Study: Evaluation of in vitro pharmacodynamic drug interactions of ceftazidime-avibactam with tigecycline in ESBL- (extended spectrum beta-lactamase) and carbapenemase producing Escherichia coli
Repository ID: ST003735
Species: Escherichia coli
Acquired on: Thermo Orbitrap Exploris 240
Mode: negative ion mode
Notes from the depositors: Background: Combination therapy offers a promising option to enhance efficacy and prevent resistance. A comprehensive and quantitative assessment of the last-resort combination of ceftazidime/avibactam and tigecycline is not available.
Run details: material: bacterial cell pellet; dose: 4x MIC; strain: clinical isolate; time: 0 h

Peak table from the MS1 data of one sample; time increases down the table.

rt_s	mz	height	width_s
452	216.965	1.1e5	12
452	282.030	9.4e4	4
452	256.961	7.7e4	11
452	302.928	7.6e4	13
452	216.043	7.6e4	7
452	411.137	7.1e4	6
452	314.958	1.3e6	6
452	133.052	8.7e5	3
452	280.010	7.6e5	11
452	185.084	6.7e5	6
452	108.902	4.2e5	30
452	197.958	4.0e5	14
452	224.061	2.9e5	8
452	313.960	2.9e5	8
452	300.041	2.2e5	4
452	431.127	2.2e5	6
452	315.957	2.1e5	8
452	251.945	1.6e5	13
452	368.038	1.4e5	6
452	154.061	1.3e5	6
452	259.921	1.2e5	16
452	276.057	1.2e5	6
452	136.863	1.1e5	5
452	246.043	1.1e5	6
452	277.931	1.0e5	16
452	317.953	9.5e4	6
452	356.916	9.4e4	13
452	264.064	9.1e4	4
452	251.981	8.9e4	13
452	187.084	8.7e4	6
452	273.990	8.5e4	9
452	310.935	8.3e4	6
452	433.125	7.9e4	7
453	229.083	1.7e6	5
453	72.943	1.1e5	13
453	328.959	8.5e4	14
453	140.976	7.6e4	12
454	133.052	9.8e5	4
454	129.039	5.4e5	4
454	199.046	2.6e5	11
454	185.057	2.3e5	6
454	380.906	1.3e5	14
454	434.893	1.0e5	13
454	96.922	1.5e5	18
454	268.902	1.2e5	13
456	135.076	7.8e4	38
456	118.023	8.7e4	7
456	292.946	7.8e4	13
457	60.017	1.7e6	2
457	170.092	7.3e5	23
458	128.892	2.3e6	9
458	160.842	2.2e6	5
458	134.884	1.6e5	9
459	182.930	2.0e6	2
459	224.040	4.1e5	4
459	288.909	2.4e5	20
459	223.044	1.1e5	4
459	302.018	1.1e5	4
459	287.912	8.0e4	19
459	185.928	1.5e5	2
460	249.127	1.1e5	4
461	156.044	1.7e6	4
461	154.058	4.5e5	48
461	217.020	9.3e4	14
461	193.816	7.5e4	11
461	134.895	1.0e6	12
461	173.831	4.1e5	7
461	180.088	2.0e5	6
461	219.846	1.3e5	8
461	221.843	9.9e4	6
461	123.902	9.5e4	9
462	60.017	2.3e6	2
462	164.840	2.2e6	16
462	159.906	1.4e6	4
462	201.026	1.2e6	12
462	257.819	7.6e5	8
462	176.826	6.0e5	8
462	186.925	4.5e5	6
462	179.956	2.4e5	9
462	259.816	2.1e5	7
462	158.847	2.1e5	12
462	206.975	1.8e5	6
462	136.863	1.5e5	14
462	235.974	1.5e5	11
462	500.658	1.3e5	14
462	146.046	9.3e4	6
462	261.893	8.7e4	6
462	234.976	8.1e4	12
462	61.987	7.2e4	9
462	61.018	1.9e6	4
462	128.892	1.8e6	4
462	141.017	1.1e6	10
462	255.822	7.2e5	8
462	132.868	6.4e5	24
462	156.991	2.8e5	11
462	189.862	1.2e5	7
463	194.906	2.4e5	11
464	167.837	1.2e5	11
464	217.003	8.1e5	11
464	172.843	9.0e4	13
465	152.937	2.7e5	30
465	501.159	7.1e4	16
466	174.840	8.2e4	8
466	176.826	3.2e5	3
466	311.912	1.4e5	8
467	170.092	5.8e5	2
467	312.909	5.1e5	8
467	133.052	2.5e5	4
467	314.906	2.1e5	8
467	336.899	1.3e5	7
467	199.073	7.8e4	4
468	60.017	1.8e6	7
468	252.942	2.9e5	17
468	275.935	9.3e4	15
469	198.955	7.4e5	15
469	276.932	3.4e5	15
472	131.035	2.9e5	9
472	197.958	1.9e5	15
472	201.113	9.1e4	11
472	116.035	3.5e5	13
472	145.051	3.0e5	9
472	173.082	2.6e5	11
472	129.033	9.8e4	10
473	73.030	7.6e5	6
473	133.052	6.6e5	7
473	187.098	3.2e5	9
473	105.019	2.2e5	11
473	159.066	1.6e5	11
473	99.009	1.3e5	9
473	121.033	9.1e4	8
473	102.020	8.9e4	10
474	70.946	1.3e5	9
474	215.129	9.0e4	9
474	128.892	1.6e6	5
474	75.009	3.8e5	9
474	142.051	1.0e5	16
475	88.004	1.8e5	13
476	60.017	1.4e6	3
476	151.026	1.3e5	12
476	171.834	1.0e5	4
476	258.921	4.0e5	14
476	186.114	9.5e4	19
476	250.945	7.1e4	8
477	128.892	2.0e6	4
477	92.928	1.1e6	18
477	330.919	7.1e5	6
477	329.923	1.9e5	6
477	250.982	1.9e5	6
477	144.870	1.5e5	18
477	313.909	1.4e5	5
477	135.031	1.1e5	19
477	257.925	1.1e5	14
477	254.939	9.3e4	18
477	147.068	8.3e4	16
477	144.030	7.6e4	10
477	259.921	7.3e4	14
477	208.935	1.2e6	5
477	73.030	6.1e5	12
477	210.932	5.2e5	5
477	276.978	2.7e5	4
477	176.981	2.3e5	12
477	275.982	8.4e4	5
478	89.024	9.1e5	12
478	173.831	2.4e5	3
478	171.834	2.2e5	3
478	300.968	1.5e5	6
478	209.935	1.3e5	4
478	164.072	9.8e4	38
478	252.979	8.1e4	5
479	170.092	7.3e5	14
479	194.906	2.9e5	5
479	179.956	1.9e5	5
479	87.009	1.5e5	23
479	169.832	8.4e4	6
479	122.065	8.3e4	14
479	146.046	7.0e4	8
479	162.843	2.1e6	6
479	164.840	1.7e6	6
479	159.906	1.4e6	4
479	167.835	1.0e6	6
479	166.835	7.4e5	4
479	186.925	6.1e5	3
479	174.827	6.1e5	4
479	166.837	4.1e5	6
479	136.892	3.5e5	6
479	158.847	2.0e5	6
479	187.073	1.7e5	4
479	135.895	1.4e5	6
479	129.056	1.0e5	64
479	178.978	9.7e4	43
479	194.956	8.4e4	7
480	60.017	2.2e6	4
480	61.018	1.7e6	8
480	257.819	1.6e6	2
480	255.822	1.5e6	2
480	174.829	1.3e6	4
480	134.895	1.1e6	6
480	164.836	9.7e5	6
480	172.832	5.7e5	5
480	259.816	5.7e5	2
480	154.058	3.7e5	21
480	116.973	2.6e5	8
480	192.959	2.3e5	8
480	206.975	2.1e5	3
480	297.244	1.7e5	14
480	221.843	1.7e5	3
480	169.834	1.6e5	4
480	119.947	1.3e5	5
480	191.859	1.2e5	2
480	61.987	9.8e4	6
480	256.822	9.5e4	3
480	253.827	8.6e4	3
480	271.228	7.9e4	17
480	119.035	7.8e4	26
480	261.813	7.4e4	2
481	156.991	2.2e6	2
481	132.868	7.8e5	6
481	134.865	3.5e5	6
481	110.899	3.0e5	5
481	155.002	2.7e5	7
481	134.866	2.2e5	6
481	174.840	2.0e5	2
481	189.862	2.0e5	2
481	136.863	1.9e5	6
481	146.966	1.6e5	3
481	158.989	1.3e5	2
481	210.946	1.2e5	2
481	123.902	9.9e4	6
481	90.019	7.9e4	18
481	269.212	2.4e5	106
481	203.023	2.0e5	53
481	98.025	1.1e5	20
481	105.990	8.8e4	6
482	128.035	1.1e6	5
482	83.025	4.9e5	15
482	112.986	2.2e5	15
482	94.965	1.0e5	3
482	221.031	5.3e5	2
482	102.056	1.7e5	8
482	101.025	1.4e5	44
482	221.155	9.3e4	5
483	235.974	2.8e5	50
483	402.834	8.7e4	4
484	118.931	9.4e4	9
484	410.904	7.8e4	6
484	404.831	7.7e4	4
484	156.986	4.3e5	7
484	156.981	7.3e4	3
485	132.947	2.2e6	9
485	426.878	7.8e5	7
485	428.875	4.8e5	7
485	156.964	3.2e5	6
485	622.831	3.1e5	7
485	157.017	2.1e5	3
485	156.984	1.4e5	6
485	720.808	1.4e5	7
486	328.901	7.8e5	7
486	314.980	1.5e5	16
486	820.783	1.0e5	5
486	408.912	9.7e4	9
486	728.879	9.3e4	6
486	818.785	8.4e4	6
486	412.862	8.3e4	7
486	180.088	8.3e4	9
486	506.889	7.6e4	8
486	240.952	2.5e5	7
486	454.918	2.4e5	6
486	230.923	1.6e5	7
486	630.902	1.5e5	8
486	332.896	1.1e5	4
486	355.920	8.9e4	7
486	528.850	7.3e4	7
487	646.876	1.8e6	5
487	338.930	1.2e6	6
487	436.907	1.1e6	6
487	434.948	6.6e5	9
487	336.971	6.2e5	11
487	744.852	5.8e5	5
487	524.854	5.5e5	7
487	534.883	5.4e5	6
487	632.860	3.1e5	6
487	356.942	2.2e5	6
487	842.829	2.1e5	5
487	159.965	2.1e5	17
487	552.894	2.0e5	5
487	494.957	1.9e5	8
487	730.837	1.8e5	5
487	650.872	1.8e5	5
487	510.934	1.7e5	8
487	453.897	1.3e5	8
487	430.873	8.7e4	7
487	398.978	7.5e4	9
487	61.018	2.0e6	10
487	299.003	2.5e5	14
487	722.806	1.1e5	7
487	632.900	7.8e4	6
488	532.925	3.2e5	9
488	238.994	2.8e5	12
489	396.980	2.3e5	11
489	412.958	1.6e5	12
489	301.000	8.0e4	11
490	420.933	1.0e5	11
491	322.955	8.4e4	11
492	61.018	2.0e6	4
492	212.115	1.1e5	5
493	221.031	4.6e5	5
493	85.030	8.4e4	9
493	157.019	7.9e4	5
494	352.213	1.5e5	8
494	313.183	7.9e4	4
494	266.079	7.8e4	10
495	127.001	2.9e5	9
496	61.018	2.0e6	4
496	61.988	1.2e6	7
497	128.035	2.5e5	3
497	234.976	1.5e5	51
498	201.026	1.5e6	51
498	83.025	4.2e5	4
499	61.988	1.7e6	3
499	128.035	2.8e5	13
499	87.009	9.8e4	41
500	73.030	3.0e5	6
501	217.003	1.3e6	14
501	65.015	1.2e5	25
502	83.025	5.1e5	7
504	132.868	3.4e5	3
504	137.105	2.8e5	10
504	162.940	3.9e5	15
505	127.001	2.5e5	9
505	61.018	1.9e6	11
505	217.003	1.3e6	11
507	202.026	1.5e5	42
508	123.902	1.6e5	19
509	83.025	4.5e5	7
509	180.924	9.0e4	19
510	73.030	3.1e5	13
511	128.036	1.7e5	6
512	146.966	1.2e6	12
512	170.092	3.2e5	11
513	61.018	1.8e6	3
514	60.017	2.3e6	3
515	137.105	2.6e5	10
515	112.986	1.4e5	38
515	136.863	1.1e5	19
515	250.982	9.2e4	20
516	73.030	3.0e5	4
517	132.868	4.5e5	8
517	136.863	1.1e5	7
518	170.833	3.5e5	3
519	155.002	2.3e5	32
520	61.018	1.9e6	8
520	86.000	1.0e5	34
521	125.018	1.3e5	6
522	228.081	8.1e4	6
522	137.105	2.4e5	5
523	83.025	3.3e5	4
524	134.866	1.4e5	9
524	132.868	4.8e5	8
524	134.865	2.3e5	9
524	136.863	1.3e5	4
524	208.935	1.2e5	15
525	217.003	1.1e6	6
525	170.833	6.1e5	8
525	168.836	4.2e5	9
525	172.830	3.0e5	9
525	155.002	2.5e5	9
525	134.895	2.4e5	6
525	172.832	8.7e4	8
525	125.900	7.1e4	33
526	137.105	2.4e5	9
526	65.015	1.1e5	19
526	258.182	8.3e4	8
527	119.947	2.2e5	13
527	121.944	7.1e4	15
527	83.025	4.5e5	4
527	158.939	2.1e5	8
527	121.030	7.6e4	52
527	180.924	7.1e4	2
528	85.030	1.5e5	2
529	265.075	1.5e6	3
529	221.031	9.8e5	3
529	159.078	3.2e5	3
529	299.006	2.1e5	6
529	352.213	1.7e5	2
529	403.001	9.4e5	5
529	320.997	5.5e5	3
529	196.994	3.4e5	4
529	345.016	2.1e5	3
529	381.010	1.5e5	3
529	375.179	1.2e5	2
530	485.003	9.0e5	8
530	567.006	6.9e5	4
530	649.009	5.2e5	4
530	690.993	3.9e5	11
530	390.001	3.0e5	25
530	241.081	2.0e5	4
530	427.019	1.8e5	3
530	545.015	1.6e5	3
531	526.988	1.0e6	10
531	528.985	3.0e5	10
